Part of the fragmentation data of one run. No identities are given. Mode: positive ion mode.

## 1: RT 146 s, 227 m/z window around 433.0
DOMINANT, > 20 %: 55.055; 57.070; 59.061; 91.060; 98.988; 100.116; 210.149; 215.097
INTERMEDIATE, 5–20 %: 95.054; 172.116

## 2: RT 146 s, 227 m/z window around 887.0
DOMINANT, > 20 %: 72.081; 73.047; 89.113; 91.063; 142.939; 164.921; 167.056; 299.062; 832.239
INTERMEDIATE, 5–20 %: 243.048

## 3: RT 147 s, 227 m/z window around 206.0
DOMINANT, > 20 %: 55.018; 55.055; 59.061; 68.997; 69.034; 85.035; 95.054; 98.979; 100.116; 140.034

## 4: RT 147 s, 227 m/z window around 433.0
DOMINANT, > 20 %: 55.055; 57.070; 59.061; 91.060; 98.988; 100.116; 210.149; 215.097
INTERMEDIATE, 5–20 %: 55.018; 95.054

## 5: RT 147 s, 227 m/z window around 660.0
DOMINANT, > 20 %: 59.061; 72.081; 73.047; 89.113; 91.063; 100.116; 164.921; 237.079; 299.062; 371.102

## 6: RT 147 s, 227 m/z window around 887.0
DOMINANT, > 20 %: 72.081; 73.047; 89.113; 91.063; 142.939; 164.921; 167.055; 225.043; 243.048; 299.062

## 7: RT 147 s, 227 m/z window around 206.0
DOMINANT, > 20 %: 55.018; 55.055; 59.061; 68.997; 69.034; 95.054; 98.979; 100.116; 116.986; 140.034

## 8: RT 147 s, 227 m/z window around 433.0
DOMINANT, > 20 %: 55.018; 55.055; 57.070; 59.061; 91.059; 98.988; 100.116; 210.149; 215.097; 228.160

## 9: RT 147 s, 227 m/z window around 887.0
DOMINANT, > 20 %: 72.081; 73.047; 89.114; 91.063; 142.939; 164.921; 167.055; 237.080; 243.048
INTERMEDIATE, 5–20 %: 299.062

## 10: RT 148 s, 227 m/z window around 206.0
DOMINANT, > 20 %: 55.055; 59.061; 68.997; 69.034; 95.054; 98.979; 100.116; 111.044; 116.986; 140.034

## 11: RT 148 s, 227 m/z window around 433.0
DOMINANT, > 20 %: 55.018; 55.055; 57.070; 59.061; 91.059; 98.988; 100.116; 210.149; 215.097
INTERMEDIATE, 5–20 %: 95.054

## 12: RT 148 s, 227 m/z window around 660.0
DOMINANT, > 20 %: 59.061; 73.047; 89.114; 91.063; 100.116; 164.921; 237.080; 299.062; 355.071; 371.102

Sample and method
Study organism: Air samples (PM2.5)
Instrument: Q Exactive HF-X
Preparation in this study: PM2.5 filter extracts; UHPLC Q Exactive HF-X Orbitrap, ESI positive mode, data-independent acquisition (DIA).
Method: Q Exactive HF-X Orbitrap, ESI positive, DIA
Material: PM2.5 air sample
Setting: ambient air, Maldives
Dataset: MCOH LC-Orbitrap HRMS ESI+ POC Dataset
Tags: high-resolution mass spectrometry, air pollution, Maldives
